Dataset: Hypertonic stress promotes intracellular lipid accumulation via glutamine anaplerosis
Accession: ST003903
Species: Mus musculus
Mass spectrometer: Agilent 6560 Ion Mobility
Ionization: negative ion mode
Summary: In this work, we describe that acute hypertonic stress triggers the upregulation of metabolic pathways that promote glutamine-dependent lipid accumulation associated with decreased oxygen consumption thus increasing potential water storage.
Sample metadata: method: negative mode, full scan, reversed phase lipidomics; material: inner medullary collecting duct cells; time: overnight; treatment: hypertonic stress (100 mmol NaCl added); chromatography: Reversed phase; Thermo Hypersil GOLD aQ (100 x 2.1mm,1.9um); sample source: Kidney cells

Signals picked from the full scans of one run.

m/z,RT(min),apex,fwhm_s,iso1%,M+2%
244.9971,10.82,1.1e4,19,-,-
477.0200,10.82,1.1e4,81,-,-
485.0174,10.82,1.0e4,130,-,-
765.0441,10.82,9.5e3,322,-,-
294.9967,10.82,9.1e3,10,-,-
947.0594,10.82,7.9e3,320,-,-
538.4918,10.82,7.8e3,20,-,-
276.9967,10.84,1.4e4,40,-,-
497.0218,10.84,1.2e4,278,-,-
419.0144,10.84,1.2e4,222,-,-
525.0233,10.84,1.0e4,47,-,-
194.9897,10.86,1.6e4,93,-,-
405.0148,10.86,1.5e4,327,-,-
162.9828,10.86,1.2e4,86,-,-
529.0248,10.86,1.2e4,321,-,-
435.0139,10.86,1.2e4,68,-,-
449.0160,10.86,1.2e4,345,-,-
511.0239,10.86,1.1e4,40,-,-
453.0152,10.86,1.1e4,325,-,-
327.0029,10.86,1.0e4,50,-,-
457.0171,10.86,9.6e3,155,-,-
927.0588,10.86,8.2e3,244,-,-
239.0595,10.87,1.7e4,8,-,-
289.0072,10.87,1.3e4,126,-,-
387.0150,10.87,1.3e4,133,-,-
349.0080,10.87,1.3e4,104,-,-
531.0214,10.87,1.1e4,281,-,-
345.0050,10.87,1.1e4,6,-,-
297.0015,10.87,9.9e3,17,-,-
313.0781,10.87,8.0e3,4,-,-
271.1909,10.87,7.8e3,59,-,-
323.0102,10.89,1.7e4,119,-,-
369.0038,10.89,1.3e4,49,-,-
898.5611,10.89,1.3e4,8,65,-
337.0089,10.89,1.2e4,39,-,-
445.0159,10.89,1.1e4,288,-,-
373.0104,10.91,1.7e4,283,-,-
319.0030,10.91,1.6e4,227,-,-
423.0113,10.91,1.4e4,324,-,-
204.9910,10.91,1.4e4,167,-,-
381.0086,10.91,1.2e4,94,-,-
303.0035,10.91,1.2e4,74,-,-
230.9875,10.91,1.2e4,22,-,-
429.0171,10.91,1.1e4,243,-,-
395.0129,10.91,1.1e4,13,-,-
559.0264,10.91,1.1e4,153,-,-
461.0181,10.91,1.0e4,44,-,-
347.0075,10.91,9.5e3,45,-,-
901.5425,10.91,7.9e3,7,-,-
226.9966,10.92,1.6e4,137,-,-
754.5028,10.92,1.4e4,10,50,-
333.0099,10.92,1.3e4,314,-,-
247.0005,10.92,1.2e4,320,-,-
273.0112,10.92,1.1e4,9,-,-
180.9906,10.92,1.0e4,213,-,-
292.9952,10.92,8.7e3,7,-,-
761.5331,10.92,7.5e3,6,-,-
304.9973,10.94,1.3e4,6,-,-
242.9912,10.94,1.3e4,21,-,-
447.0194,10.94,1.2e4,70,-,-
395.0104,10.94,1.2e4,164,-,-
254.9881,10.94,1.2e4,10,-,-
411.0132,10.94,1.1e4,71,-,-
375.0072,10.94,1.0e4,150,-,-
543.0263,10.94,1.0e4,344,-,-
711.0386,10.94,1.0e4,321,-,-
1173.7587,10.96,1.9e4,7,76,-
363.0087,10.96,1.3e4,30,-,-
417.0134,10.96,1.2e4,61,-,-
545.0242,10.96,1.1e4,330,-,-
611.0307,10.96,1.1e4,258,-,-
393.0108,10.96,1.0e4,143,-,-
663.0338,10.96,9.4e3,328,-,-
399.0120,10.97,1.2e4,102,-,-
403.0124,10.97,1.2e4,317,-,-
315.0060,10.97,1.0e4,84,-,-
377.0097,10.97,1.0e4,88,-,-
811.0486,10.97,8.5e3,325,-,-
212.9973,10.97,8.3e3,54,-,-
270.9998,10.97,8.2e3,15,-,-
873.0560,10.97,7.8e3,11,-,-
650.4037,10.99,2.2e4,8,36,-
680.4145,10.99,2.0e4,8,42,-
515.0215,10.99,1.3e4,315,-,-
285.0005,10.99,1.2e4,24,-,-
241.0086,10.99,1.2e4,8,-,-
345.0082,10.99,1.2e4,12,-,-
565.0263,10.99,1.2e4,335,-,-
601.0297,10.99,1.1e4,87,-,-
329.0057,10.99,1.0e4,73,-,-
297.0002,10.99,1.0e4,9,-,-
655.0356,10.99,1.0e4,223,-,-
479.0202,10.99,1.0e4,17,-,-
325.0043,10.99,1.0e4,7,-,-
231.0039,10.99,9.9e3,54,-,-
717.0414,10.99,9.1e3,332,-,-
849.0524,10.99,9.1e3,64,-,-
260.9981,10.99,8.1e3,32,-,-
953.0602,10.99,7.6e3,241,-,-
309.0007,11.01,1.6e4,327,-,-
401.0101,11.01,1.5e4,319,-,-
415.0152,11.01,1.3e4,284,-,-
361.0095,11.01,1.3e4,154,-,-
547.0246,11.01,1.2e4,328,-,-
313.0062,11.01,1.2e4,77,-,-
551.0260,11.01,1.2e4,187,-,-
371.0104,11.01,1.1e4,8,-,-
385.0110,11.01,1.1e4,118,-,-
613.0289,11.01,1.1e4,316,-,-
593.0300,11.01,1.1e4,329,-,-
321.0059,11.01,1.0e4,10,-,-
617.0306,11.01,1.0e4,198,-,-
707.0391,11.01,9.9e3,320,-,-
727.0398,11.01,9.7e3,156,-,-
409.0106,11.01,9.7e3,14,-,-
767.0452,11.01,9.4e3,321,-,-
745.0415,11.01,9.4e3,321,-,-
635.0339,11.01,9.0e3,330,-,-
847.0517,11.01,8.8e3,208,-,-
821.0439,11.01,8.5e3,8,-,-
795.0468,11.01,8.3e3,218,-,-
483.0188,11.02,1.2e4,129,-,-
563.0251,11.02,1.1e4,286,-,-
575.0288,11.02,1.0e4,127,-,-
573.0282,11.02,9.9e3,129,-,-
771.0452,11.02,9.8e3,251,-,-
709.0378,11.02,9.7e3,321,-,-
585.0274,11.02,9.7e3,330,-,-
757.0439,11.02,9.4e3,86,-,-
535.0246,11.02,9.2e3,14,-,-
219.0045,11.02,8.9e3,38,-,-
214.9966,11.02,8.9e3,26,-,-
813.0494,11.02,8.8e3,154,-,-
279.0030,11.02,8.8e3,12,-,-
251.0032,11.02,8.5e3,9,-,-
499.0196,11.04,1.1e4,325,-,-
623.0323,11.04,1.1e4,238,-,-
569.0265,11.04,1.1e4,330,-,-
421.0116,11.04,1.1e4,15,-,-
657.0360,11.04,1.0e4,327,-,-
721.0407,11.04,9.8e3,327,-,-
723.0402,11.04,9.7e3,323,-,-
691.0382,11.04,9.7e3,13,-,-
599.0276,11.04,9.4e3,289,-,-
685.0389,11.04,9.2e3,82,-,-
533.0239,11.06,1.1e4,299,-,-
427.0134,11.06,1.1e4,17,-,-
603.0312,11.06,9.9e3,327,-,-
235.0003,11.06,9.0e3,176,-,-
895.0551,11.06,7.8e3,317,-,-
973.0621,11.07,7.7e3,317,-,-
139.0070,11.12,2.5e4,12,-,-
511.3987,11.12,1.5e4,8,-,-
509.4557,11.12,1.2e4,10,-,-
621.5455,11.14,2.3e4,10,-,-
864.5944,11.14,2.3e4,8,64,-
593.5147,11.14,2.2e4,11,48,-
538.3946,11.14,2.0e4,5,-,-
737.6232,11.14,1.9e4,9,63,-
495.4416,11.14,1.7e4,12,-,-
523.4718,11.14,1.6e4,11,-,-
692.4644,11.14,1.5e4,6,-,-
1211.7543,11.14,1.4e4,4,-,-
639.5557,11.14,1.3e4,11,-,-
539.3950,11.14,1.3e4,7,-,-
467.3726,11.14,1.2e4,8,-,-
341.2325,11.14,1.2e4,10,-,-
835.6800,11.14,1.2e4,8,-,-
581.5454,11.14,1.1e4,9,-,-
329.1600,11.14,1.1e4,16,-,-
425.3261,11.14,1.1e4,9,-,-
327.2166,11.14,1.1e4,9,-,-
441.3212,11.14,1.0e4,8,-,-
628.3190,11.14,1.0e4,7,-,-
535.5076,11.14,1.0e4,9,-,-
467.4091,11.14,9.9e3,7,-,-
581.5132,11.16,2.1e4,11,-,-
735.6132,11.16,2.0e4,11,-,-
749.6282,11.16,2.0e4,10,-,-
489.2714,11.16,2.0e4,11,-,-
717.4711,11.16,1.8e4,9,-,-
681.5873,11.16,1.7e4,11,-,-
806.5214,11.16,1.7e4,7,-,-
869.5175,11.16,1.7e4,9,-,-
705.4695,11.16,1.7e4,6,-,-
735.6453,11.16,1.7e4,9,-,-
780.5185,11.16,1.6e4,8,-,-
823.6618,11.16,1.5e4,9,75,78
777.6516,11.16,1.5e4,7,-,-
779.6424,11.16,1.5e4,9,-,-
587.3142,11.16,1.4e4,8,-,-
659.3441,11.16,1.4e4,7,-,-
599.3163,11.16,1.4e4,8,-,-
475.2884,11.16,1.4e4,9,-,-
545.2942,11.16,1.4e4,7,-,-
521.4931,11.16,1.4e4,13,-,-
579.4973,11.16,1.3e4,10,-,-
575.2894,11.16,1.3e4,7,-,-
617.3197,11.16,1.3e4,5,-,-
355.2850,11.16,1.3e4,9,-,-
591.3373,11.16,1.3e4,8,-,-
449.2380,11.16,1.3e4,8,-,-
615.3163,11.16,1.2e4,7,-,-
661.5763,11.16,1.2e4,6,-,-
511.4350,11.16,1.2e4,9,-,-
475.2552,11.16,1.2e4,9,-,-
491.2738,11.16,1.2e4,7,-,-
675.3504,11.16,1.2e4,7,-,-
453.3951,11.16,1.2e4,11,-,-
623.5221,11.16,1.2e4,9,-,-
259.1179,11.16,1.2e4,10,-,-
657.3514,11.16,1.2e4,7,-,-
605.3510,11.16,1.2e4,8,-,-
1173.7604,11.16,1.2e4,5,-,-
561.3226,11.16,1.2e4,7,-,-
637.3299,11.16,1.1e4,6,-,-
629.3245,11.16,1.1e4,8,-,-
610.3033,11.16,1.1e4,8,-,-
541.2792,11.16,1.1e4,5,-,-
837.6827,11.16,1.1e4,7,-,-
717.3780,11.16,1.1e4,6,-,-
459.2548,11.16,1.1e4,8,-,-
417.2120,11.16,1.1e4,7,-,-
439.3781,11.16,1.1e4,9,-,-
739.6062,11.16,1.1e4,7,-,-
579.3008,11.16,1.1e4,4,-,-
273.0983,11.16,1.1e4,10,-,-
563.5038,11.16,1.0e4,7,-,-
271.1909,11.16,1.0e4,9,-,-
627.3345,11.16,1.0e4,5,-,-
625.4971,11.16,1.0e4,6,-,-
339.2014,11.16,1.0e4,6,-,-
515.3206,11.16,1.0e4,5,-,-
571.2895,11.16,1.0e4,7,-,-
869.6890,11.16,9.9e3,5,-,-
525.4132,11.16,9.9e3,8,-,-
644.3212,11.16,9.8e3,6,-,-
692.5901,11.16,9.7e3,7,-,-
737.3918,11.16,9.6e3,6,-,-
777.4079,11.16,9.5e3,7,-,-
525.2766,11.16,9.3e3,7,-,-
788.5381,11.17,2.4e4,9,66,-
111.0451,11.17,2.3e4,9,-,-
144.9919,11.17,2.3e4,98,-,-
185.0816,11.17,2.1e4,10,-,-
155.0712,11.17,2.1e4,9,-,-
231.0873,11.17,2.1e4,13,-,-
808.5412,11.17,2.1e4,7,76,-
127.0400,11.17,2.0e4,9,-,-
709.5948,11.17,2.0e4,11,52,-
511.3247,11.17,2.0e4,6,-,-
813.4827,11.17,1.9e4,9,-,-
707.6014,11.17,1.9e4,11,-,-
563.3066,11.17,1.8e4,8,-,-
768.5553,11.17,1.7e4,7,-,-
807.5244,11.17,1.7e4,9,-,-
793.4813,11.17,1.7e4,5,-,-
215.0922,11.17,1.5e4,11,-,-
187.0610,11.17,1.5e4,9,-,-
403.1966,11.17,1.5e4,13,-,-
577.5183,11.17,1.5e4,10,-,-
507.2787,11.17,1.4e4,8,-,-
619.3172,11.17,1.4e4,7,-,-
639.3455,11.17,1.4e4,5,-,-
297.1531,11.17,1.4e4,11,-,-
565.3048,11.17,1.4e4,5,-,-
561.2715,11.17,1.4e4,6,-,-
373.1859,11.17,1.4e4,12,-,-
677.6036,11.17,1.4e4,9,-,-
415.2322,11.17,1.4e4,11,-,-
677.3609,11.17,1.4e4,7,-,-
567.2972,11.17,1.4e4,8,-,-
581.3111,11.17,1.3e4,7,-,-
533.2826,11.17,1.3e4,6,-,-
313.2383,11.17,1.3e4,10,-,-
792.5527,11.17,1.3e4,5,-,-
865.6949,11.17,1.3e4,7,-,-
137.0606,11.17,1.3e4,5,-,-
641.3455,11.17,1.3e4,7,-,-
661.3240,11.17,1.3e4,7,-,-
589.2835,11.17,1.3e4,5,-,-
759.5274,11.17,1.3e4,7,-,-
539.4667,11.17,1.2e4,9,-,-
781.6336,11.17,1.2e4,7,-,-
633.3250,11.17,1.2e4,6,-,-
523.5054,11.17,1.2e4,7,-,-
517.2548,11.17,1.2e4,6,-,-
623.3354,11.17,1.2e4,5,-,-
763.6346,11.17,1.2e4,8,-,-
139.0763,11.17,1.2e4,8,-,-
828.5741,11.17,1.2e4,7,-,-
543.2865,11.17,1.2e4,5,-,-
666.5132,11.17,1.2e4,8,-,-
849.6903,11.17,1.2e4,9,-,-
689.3515,11.17,1.2e4,7,-,-
723.6427,11.17,1.2e4,6,-,-
705.5988,11.17,1.2e4,6,-,-
523.2730,11.17,1.2e4,7,-,-
695.3726,11.17,1.2e4,6,-,-
573.2815,11.17,1.2e4,8,-,-
527.2785,11.17,1.2e4,4,-,-
575.3466,11.17,1.2e4,7,-,-
635.3167,11.17,1.2e4,6,-,-
570.2771,11.17,1.2e4,7,-,-
756.5185,11.17,1.2e4,6,-,-
699.3790,11.17,1.2e4,4,-,-
608.2911,11.17,1.1e4,6,-,-
783.6310,11.17,1.1e4,6,-,-
683.3737,11.17,1.1e4,4,-,-
591.2879,11.17,1.1e4,7,-,-
671.3527,11.17,1.1e4,5,-,-
681.3734,11.17,1.1e4,5,-,-
529.2568,11.17,1.1e4,5,-,-
569.3019,11.17,1.1e4,6,-,-
471.2584,11.17,1.1e4,7,-,-
519.2789,11.17,1.1e4,8,-,-
805.6544,11.17,1.1e4,7,-,-
529.2996,11.17,1.1e4,7,-,-
473.2327,11.17,1.1e4,7,-,-
789.4186,11.17,1.1e4,6,-,-
201.0767,11.17,1.1e4,5,-,-
535.3130,11.17,1.1e4,7,-,-
653.3330,11.17,1.1e4,5,-,-
626.3028,11.17,1.1e4,7,-,-
614.3112,11.17,1.1e4,7,-,-
299.1499,11.17,1.1e4,11,-,-
299.2221,11.17,1.1e4,7,-,-
612.3123,11.17,1.1e4,6,-,-
493.2631,11.17,1.0e4,8,-,-
567.4973,11.17,1.0e4,8,-,-
715.3797,11.17,1.0e4,6,-,-
591.5341,11.17,1.0e4,7,-,-
739.6401,11.17,1.0e4,7,-,-
327.2534,11.17,1.0e4,9,-,-
679.3631,11.17,1.0e4,7,-,-
341.1838,11.17,1.0e4,6,-,-
761.6199,11.17,1.0e4,6,-,-
515.2439,11.17,1.0e4,6,-,-
369.2644,11.17,9.9e3,9,-,-
429.2478,11.17,9.9e3,9,-,-
317.1597,11.17,9.7e3,9,-,-
688.3455,11.17,9.7e3,5,-,-
389.1813,11.17,9.6e3,7,-,-
355.2480,11.17,9.3e3,7,-,-
717.6034,11.17,9.2e3,6,-,-
651.5561,11.19,2.4e4,11,50,67
145.0505,11.19,2.0e4,9,-,-
751.6338,11.19,1.9e4,10,-,-
663.5859,11.19,1.8e4,10,-,-
841.5136,11.19,1.8e4,10,-,-
677.5693,11.19,1.8e4,10,-,-
623.5575,11.19,1.8e4,13,-,-
608.5670,11.19,1.7e4,10,-,-
871.5453,11.19,1.7e4,6,-,-
807.6612,11.19,1.7e4,10,63,84
740.5182,11.19,1.7e4,8,-,-
765.6249,11.19,1.7e4,10,65,87
793.6570,11.19,1.7e4,11,57,-
705.3438,11.19,1.7e4,6,-,-
781.4878,11.19,1.6e4,6,-,-
129.0555,11.19,1.6e4,9,-,-
747.3837,11.19,1.6e4,9,69,79
547.3118,11.19,1.6e4,9,-,-
753.6082,11.19,1.6e4,9,-,-
579.5332,11.19,1.5e4,11,-,-
665.6036,11.19,1.5e4,11,-,-
723.6091,11.19,1.5e4,8,-,-
265.1481,11.19,1.5e4,7,-,-
551.4670,11.19,1.5e4,10,-,-
445.2432,11.19,1.5e4,10,-,-
461.2376,11.19,1.4e4,10,-,-
273.1339,11.19,1.4e4,14,-,-
387.2017,11.19,1.4e4,12,-,-
667.5424,11.19,1.3e4,8,-,-
585.3084,11.19,1.3e4,5,-,-
725.5872,11.19,1.3e4,6,-,-
503.2456,11.19,1.3e4,8,-,-
491.2843,11.19,1.3e4,8,-,-
583.3144,11.19,1.3e4,7,-,-
199.0059,11.19,1.3e4,10,-,-
851.6875,11.19,1.3e4,7,-,-
601.3103,11.19,1.3e4,8,-,-
501.2681,11.19,1.3e4,7,-,-
357.1897,11.19,1.3e4,10,-,-
503.2850,11.19,1.2e4,9,-,-
176.9981,11.19,1.2e4,124,-,-
345.1555,11.19,1.2e4,11,-,-
605.2957,11.19,1.2e4,8,-,-
609.3339,11.19,1.2e4,6,-,-
625.3333,11.19,1.2e4,5,-,-
597.3109,11.19,1.2e4,7,-,-
667.5858,11.19,1.2e4,7,-,-
691.3591,11.19,1.2e4,7,-,-
551.2960,11.19,1.2e4,7,-,-
673.3505,11.19,1.2e4,8,-,-
143.0710,11.19,1.2e4,5,-,-
545.2543,11.19,1.2e4,5,-,-
285.2068,11.19,1.2e4,15,-,-
517.2993,11.19,1.2e4,7,-,-
733.3850,11.19,1.2e4,6,-,-
